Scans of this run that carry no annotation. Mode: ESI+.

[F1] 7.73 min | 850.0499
mz_array: [808.0053,809.0048,299.2577,810.0165,655.0016,316.8730,814.5867,478.8942,442.9796,474.2160,424.6837,300.2580,565.5313,693.9891,500.9946,221.0772,808.1439,337.1153,355.0713,597.1852,677.1476,575.4899,619.0590,814.8510,397.1358,649.9996,188.1069,376.1736,547.2641,642.5507,514.0532,573.9799,755.4455,565.4028,828.8408,434.9796]
intensity_array: [100.0,23.5,12.8,11.2,5.4,5.3,4.8,4.7,4.7,4.4,4.3,4.3,4.2,4.2,4.0,3.8,3.6,3.5,3.5,3.4,3.4,3.4,3.4,3.3,3.2,3.0,3.0,3.0,3.0,2.8,2.7,2.7,2.6,2.6,2.6,2.5]

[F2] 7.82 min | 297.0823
mz_array: [283.0292,284.0335,265.0205,281.0490,266.9976,227.0216,226.0574,268.0003,225.0511,282.0562,254.2908,248.0122,192.9779,256.2788,263.1326,229.0207,268.9959,266.0226,285.0014,191.0198,268.9727,200.1120]
intensity_array: [100.0,88.0,80.4,63.9,44.5,33.9,33.3,29.2,22.8,20.2,20.0,18.8,17.8,16.2,15.8,14.8,14.8,12.8,12.8,10.4,7.4,5.8]

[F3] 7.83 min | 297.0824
mz_array: [283.0323,248.9854,265.0237,266.9977,282.0537,284.0291,281.0482,225.0395,285.0313,205.0128,249.9914,231.1243,207.0417,265.9875,257.2372,269.0013,209.0145,228.0367,241.0226,193.9743,268.9816,278.8319,286.0557,266.0241,282.9792]
intensity_array: [100.0,61.3,61.0,48.6,31.3,29.4,26.0,22.3,21.3,14.2,13.2,11.5,10.4,10.3,10.0,9.8,9.5,9.0,8.3,7.8,7.0,6.0,5.9,5.4,5.2]

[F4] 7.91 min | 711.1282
mz_array: [711.1179,707.3943,308.9417,551.5463,355.0689,269.1758,391.8145,393.7460,281.0601,703.5271,282.9425,437.1194,615.6474,301.1638,369.9056,326.7296,342.2028,664.4215,708.5674,693.1191,708.3913,227.1303,669.5643,222.9749,434.9224,471.0049,492.9061,537.4893,613.5623,428.6636,709.4191,671.0449,709.5317,484.6912,524.2615,570.9786]
intensity_array: [100.0,15.9,13.0,12.4,12.1,11.8,11.8,11.2,10.8,10.8,10.5,10.2,10.0,9.7,9.7,9.3,9.3,8.3,8.3,8.2,8.2,8.0,7.9,7.4,7.4,7.4,7.0,6.8,6.8,6.2,6.2,6.1,5.9,5.8,5.5,4.9]

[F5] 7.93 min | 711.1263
mz_array: [711.1198,707.4017,708.4082,417.0854,270.0002,709.4120,709.5049,357.0757,359.0277,443.1786,388.7435,355.0760,335.1703,558.8030,458.2014,241.0910,428.6625,524.4686,709.5555,485.1167,654.0804,545.0746,266.9997,483.1597,299.2549,361.0338,451.2018,231.0833,361.0620,300.9274,690.5320,693.0165,348.9627,473.2517,615.2332,593.3633]
intensity_array: [100.0,36.5,27.8,10.3,10.0,8.5,8.3,7.5,7.3,7.3,7.0,6.7,6.5,6.5,6.2,6.0,6.0,6.0,5.7,5.6,5.4,5.2,5.1,5.0,4.9,4.9,4.7,4.3,4.3,4.1,4.1,3.9,3.8,3.8,3.8,3.1]

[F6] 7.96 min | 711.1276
mz_array: [711.1273,341.3193,635.5396,229.1952,293.0219,545.0111,700.6221,523.4660,707.4165,344.0203,502.2736,653.3932,458.9232,613.2266,530.9600,416.8302,695.1254,275.0092,538.4928,390.2484,611.5247,297.0850,327.2804,352.1079,620.0898,537.4932,627.9996,555.0052,266.8673,310.7570,669.3659,709.2757,326.7641,697.0812,685.4704,293.1390]
intensity_array: [100.0,12.2,10.9,9.3,8.4,8.4,8.4,7.8,7.6,7.2,7.0,7.0,6.9,6.8,6.5,6.4,6.4,6.3,6.3,5.9,5.8,5.6,5.4,5.4,5.3,5.2,5.2,5.0,4.8,4.7,4.7,4.7,4.3,4.1,3.8,3.7]

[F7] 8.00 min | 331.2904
mz_array: [299.0636,281.0496,265.2342,267.0000,265.0224,238.1423,207.0307,300.0604,225.0386,239.2368,284.0243,313.1916,227.0392,257.2440,301.0652,285.0211,283.0416]
intensity_array: [100.0,31.7,22.6,21.4,17.3,16.5,16.0,15.8,14.1,13.4,13.2,11.9,11.2,10.4,10.4,9.2,7.3]

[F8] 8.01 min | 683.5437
mz_array: [353.2672,354.2692,385.2986,306.2855,623.0718,589.0837,538.2419,331.2060,187.9843,229.1517,370.9419,379.3079,394.2064,413.2647,214.0063,301.1384,313.2560,250.7999,535.0526,640.4038,225.0380,665.6688,372.8969,401.2681,629.3580,404.8622]
intensity_array: [100.0,19.9,14.8,10.7,9.8,9.5,8.9,6.8,6.6,6.6,6.5,6.5,6.5,6.4,6.1,5.3,5.3,5.2,5.2,5.2,5.1,5.0,4.9,4.7,4.0,3.6]

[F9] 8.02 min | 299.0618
mz_array: [299.0611,283.0290,281.0500,284.0293,267.0006,265.0233,268.0020,285.0206,268.9780,248.9851,281.0973,240.9451,261.9568,266.0287,274.9969,178.9980,270.0055,257.2523,256.9740,282.0420,197.1301,282.9166,227.0339,228.9984,253.1003]
intensity_array: [100.0,53.5,41.0,35.9,33.4,18.1,16.1,14.1,9.5,9.1,7.4,7.4,7.1,7.1,6.4,6.3,6.3,5.9,5.7,5.3,4.9,4.9,4.6,3.9,3.7]

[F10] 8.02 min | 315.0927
mz_array: [283.0301,299.0612,266.9991,225.0436,265.0193,284.0320,281.0507,248.9883,300.0620,266.0182,268.9968,285.0316,268.0004,227.0290,249.9877,228.9999,226.0413,301.0558,207.0337,282.0516,287.0090,250.9918,228.0208,209.0108,209.0264,250.9717,208.0335,299.1898,250.0823,303.0205,205.0273,303.0601,281.0854,210.9911,274.9325,245.0252]
intensity_array: [100.0,83.6,80.9,52.8,44.5,36.6,25.5,24.2,20.0,18.3,15.3,13.4,13.3,13.0,9.5,9.4,8.7,7.9,6.2,4.7,4.0,3.8,3.5,3.3,3.1,3.1,2.8,2.7,2.6,2.4,2.4,2.4,2.4,2.3,2.3,2.1]

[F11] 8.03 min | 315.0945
mz_array: [283.0314,299.0630,225.0440,266.9995,265.0187,284.0335,300.0632,227.0278,285.0282,226.0455,248.9890,281.0490,268.0046,268.9955,228.0250,249.9879,209.0141,266.0243,269.9909,208.0432,229.0187,237.1543,223.0307,307.0352,286.0188,207.0435,256.9746,210.0115,212.9879,251.0025,268.0920,281.1184,280.9510,301.0658,281.1874,278.2549]
intensity_array: [100.0,53.2,48.0,46.9,41.5,31.9,26.9,23.9,21.1,19.1,18.4,15.4,13.0,12.3,9.6,9.4,7.7,6.6,6.3,6.2,6.2,4.7,4.5,4.4,4.0,3.7,3.7,3.6,3.6,3.5,3.4,3.2,3.2,3.2,3.1,3.1]

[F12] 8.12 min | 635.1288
mz_array: [635.1332,225.0391,357.0688,299.0602,359.0633,300.0575,359.0319,225.0604,224.0586,223.0630,356.0706,282.0475,421.1026,275.7277,301.0629,237.0217,431.0909,358.0746,519.2631,355.0694,337.1017,341.0230,343.2423,415.0477,344.9879,268.0041,396.3297,515.2519,407.3540,451.1070,287.0051,587.3753,285.0168,443.7083,550.5536,597.0206]
intensity_array: [100.0,11.6,9.9,8.5,5.9,5.7,5.5,5.3,4.9,4.8,4.6,4.1,4.0,3.5,3.4,3.3,3.3,3.3,3.3,3.1,2.9,2.9,2.9,2.9,2.7,2.6,2.6,2.6,2.6,2.5,2.5,2.5,2.3,2.2,2.2,2.2]

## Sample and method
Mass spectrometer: maXis
Run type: blank
Method: C18 reversed phase, ESI, maXis Q-TOF
Dataset: NSF T septentrionalis Fungus Gardens Extracts 01
Accession: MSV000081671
